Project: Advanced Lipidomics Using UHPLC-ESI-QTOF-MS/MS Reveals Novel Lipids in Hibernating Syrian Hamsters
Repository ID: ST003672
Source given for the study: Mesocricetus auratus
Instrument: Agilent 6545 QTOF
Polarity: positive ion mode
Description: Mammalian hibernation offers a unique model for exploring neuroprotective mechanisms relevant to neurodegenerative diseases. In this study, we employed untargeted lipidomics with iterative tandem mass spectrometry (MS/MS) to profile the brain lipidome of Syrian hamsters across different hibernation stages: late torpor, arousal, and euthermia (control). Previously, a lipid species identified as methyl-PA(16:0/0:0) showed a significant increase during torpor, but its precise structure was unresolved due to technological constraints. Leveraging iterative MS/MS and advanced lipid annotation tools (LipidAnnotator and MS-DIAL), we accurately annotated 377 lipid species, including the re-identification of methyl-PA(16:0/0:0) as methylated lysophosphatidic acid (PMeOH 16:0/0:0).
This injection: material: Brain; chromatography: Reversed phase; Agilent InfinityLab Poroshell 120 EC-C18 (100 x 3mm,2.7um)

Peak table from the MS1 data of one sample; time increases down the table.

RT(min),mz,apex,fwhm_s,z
11.16,812.697,4.8e3,7,1
11.16,804.658,2.6e3,13,-
11.18,768.587,2.3e3,12,-
11.23,754.619,1.5e4,6,1
11.24,794.613,5.9e4,6,1
11.24,772.629,2.3e4,7,1
11.25,830.683,1.5e4,6,1
11.28,696.650,4.5e3,10,-
11.29,786.612,3.5e3,5,1
11.30,820.629,5.3e4,5,1
11.30,856.699,1.3e4,4,1
11.30,780.635,1.2e4,6,-
11.30,798.646,1.7e4,6,1
11.31,750.541,4.6e3,8,-
11.32,728.559,2.1e4,7,-
11.32,772.522,2.3e3,7,1
11.33,752.559,1.4e4,5,1
11.33,729.562,8.3e3,7,-
11.33,774.540,3.6e3,6,-
11.33,438.379,2.4e3,412,-
11.33,751.544,2.2e3,8,-
11.36,624.606,8.3e5,6,1
11.36,548.541,9.1e4,5,1
11.36,604.507,4.5e3,7,1
11.36,566.552,1.5e5,5,1
11.36,588.534,9.9e4,6,1
11.36,1154.076,1.4e4,4,1
11.37,550.546,5.1e3,6,1
11.42,759.639,9.7e4,5,1
11.42,781.622,1.2e4,6,1
11.44,762.604,6.4e5,6,1
11.44,784.584,4.8e4,5,1
11.44,866.586,4.1e3,5,1
11.46,820.656,2.1e5,5,1
11.46,785.653,9.0e3,6,1
11.46,838.632,4.7e3,5,1
11.46,800.557,2.6e3,6,1
11.47,798.645,7.0e3,5,1
11.47,856.698,3.1e3,5,1
11.48,824.661,7.1e3,5,1
